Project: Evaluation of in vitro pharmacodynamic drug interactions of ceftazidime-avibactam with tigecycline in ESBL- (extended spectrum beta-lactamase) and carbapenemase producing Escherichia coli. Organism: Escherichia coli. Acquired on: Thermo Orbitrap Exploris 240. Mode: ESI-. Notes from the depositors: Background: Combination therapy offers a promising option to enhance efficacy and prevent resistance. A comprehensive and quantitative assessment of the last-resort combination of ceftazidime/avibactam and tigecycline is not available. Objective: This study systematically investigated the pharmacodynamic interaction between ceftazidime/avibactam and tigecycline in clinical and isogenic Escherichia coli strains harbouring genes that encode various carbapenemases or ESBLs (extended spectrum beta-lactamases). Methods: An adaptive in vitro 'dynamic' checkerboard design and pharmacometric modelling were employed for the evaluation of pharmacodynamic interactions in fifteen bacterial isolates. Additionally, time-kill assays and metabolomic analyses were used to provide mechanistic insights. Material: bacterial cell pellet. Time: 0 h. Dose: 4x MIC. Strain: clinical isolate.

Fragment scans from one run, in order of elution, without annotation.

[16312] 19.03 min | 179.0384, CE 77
mz,intensity
46.051,80
53.017,78
57.089,96
59.435,87
62.430,89
68.466,82
69.761,100
112.512,79
116.711,88
116.763,86

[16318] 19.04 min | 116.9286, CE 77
mz,intensity
90.010,3
96.016,2
99.926,39
116.929,100

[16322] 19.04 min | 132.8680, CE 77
mz,intensity
41.015,7
65.015,12
68.894,6
89.103,6
106.041,13
111.152,5
132.868,100

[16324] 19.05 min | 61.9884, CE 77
mz,intensity
45.994,7
61.988,100

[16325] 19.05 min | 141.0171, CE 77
mz,intensity
59.014,100

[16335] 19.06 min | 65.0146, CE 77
mz,intensity
64.007,3
65.015,100

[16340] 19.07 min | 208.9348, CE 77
mz,intensity
53.939,100
57.836,91
88.801,93
113.617,86
125.011,93

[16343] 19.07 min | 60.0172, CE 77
mz,intensity
59.985,3
60.017,100

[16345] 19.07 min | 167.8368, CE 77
mz,intensity
55.026,8
105.004,7
132.868,100
167.837,18

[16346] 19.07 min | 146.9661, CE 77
mz,intensity
41.015,4
45.994,6
61.988,100
68.085,3

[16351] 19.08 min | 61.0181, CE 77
mz,intensity
41.015,1
61.018,100

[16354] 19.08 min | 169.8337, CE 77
mz,intensity
44.057,6
132.868,30
134.866,100
169.834,13

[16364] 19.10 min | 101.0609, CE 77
mz,intensity
75.380,11
101.061,100

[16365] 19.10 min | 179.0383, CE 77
mz,intensity
75.344,100
94.110,90

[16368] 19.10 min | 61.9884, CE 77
mz,intensity
45.994,7
61.988,100

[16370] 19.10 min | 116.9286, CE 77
mz,intensity
90.010,12
99.926,37
116.929,100

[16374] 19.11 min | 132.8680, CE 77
mz,intensity
65.015,13
74.003,6
106.041,14
132.868,100

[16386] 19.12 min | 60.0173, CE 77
mz,intensity
59.985,2
60.017,100

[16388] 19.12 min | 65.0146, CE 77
mz,intensity
64.007,5
65.015,100

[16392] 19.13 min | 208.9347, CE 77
mz,intensity
49.905,87
131.904,100
198.364,90

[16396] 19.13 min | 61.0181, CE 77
mz,intensity
60.993,2
61.018,100

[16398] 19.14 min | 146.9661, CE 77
mz,intensity
61.988,100
131.675,3

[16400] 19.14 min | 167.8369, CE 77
mz,intensity
60.625,9
64.407,9
76.971,8
99.392,9
121.267,8
132.868,100
167.836,12

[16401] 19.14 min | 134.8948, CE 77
mz,intensity
42.012,3
92.026,3
99.926,13
134.895,100

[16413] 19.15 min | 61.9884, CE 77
mz,intensity
45.994,6
61.988,100

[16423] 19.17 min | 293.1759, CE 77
mz,intensity
71.014,5
96.960,4
192.116,8
193.160,4
220.147,48
221.155,100
221.183,4
236.105,59
274.881,3
293.179,4

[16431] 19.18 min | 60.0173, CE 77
mz,intensity
59.985,2
60.017,100

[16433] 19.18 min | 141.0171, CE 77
mz,intensity
59.014,100

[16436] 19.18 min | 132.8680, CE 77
mz,intensity
48.991,7
65.015,20
79.872,6
106.041,10
132.868,100

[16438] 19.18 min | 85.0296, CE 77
mz,intensity
60.406,35
85.030,100
